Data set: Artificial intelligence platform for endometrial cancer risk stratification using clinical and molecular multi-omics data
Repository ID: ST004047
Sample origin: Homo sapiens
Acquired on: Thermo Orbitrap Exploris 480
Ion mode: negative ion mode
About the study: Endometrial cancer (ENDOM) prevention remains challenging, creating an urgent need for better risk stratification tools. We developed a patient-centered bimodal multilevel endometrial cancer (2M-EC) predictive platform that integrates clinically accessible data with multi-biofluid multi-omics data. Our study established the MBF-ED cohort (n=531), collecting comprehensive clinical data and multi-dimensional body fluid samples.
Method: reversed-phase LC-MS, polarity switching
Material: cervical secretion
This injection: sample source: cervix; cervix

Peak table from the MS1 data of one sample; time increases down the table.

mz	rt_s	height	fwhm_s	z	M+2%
239.868	612	3.2e5	9	-	-
762.507	613	1.5e6	4	1	-
870.622	613	7.6e5	14	-	-
97.931	613	5.9e5	41	-	-
841.536	613	5.6e5	4	-	-
355.322	614	3.3e5	3	-	-
867.553	614	2.3e6	5	-	-
445.368	614	7.8e5	3	-	-
770.515	614	7.8e5	3	-	-
869.559	614	4.6e5	3	-	-
102.932	615	3.0e6	7	-	-
841.497	615	1.4e6	3	-	-
180.034	615	8.0e5	88	-	-
79.957	615	5.3e5	11	-	-
158.967	615	5.0e5	26	-	-
158.982	615	4.6e5	32	-	-
989.669	615	3.8e5	9	1	-
865.502	616	9.1e5	5	-	-
550.283	616	7.6e5	11	1	-
559.472	616	7.0e5	10	-	-
451.324	616	5.1e5	6	-	-
268.147	616	3.3e5	31	-	-
509.330	616	2.7e6	3	1	-
230.563	616	1.1e6	8	-	-
565.229	616	9.4e5	7	1	-
118.993	616	6.3e5	76	-	-
117.925	616	5.7e5	28	-	-
505.336	616	5.5e5	11	-	-
917.540	616	4.1e5	6	-	-
259.010	616	3.8e5	8	-	-
206.879	616	3.6e5	8	-	-
238.077	617	3.1e6	7	2	-
116.328	617	1.1e6	5	-	-
266.018	617	5.7e5	7	-	-
931.615	617	4.5e5	9	-	-
210.848	617	3.3e5	13	-	-
479.319	618	1.3e6	3	1	-
395.389	618	9.4e5	5	1	-
843.515	618	6.6e5	5	1	-
239.587	618	6.2e5	5	-	-
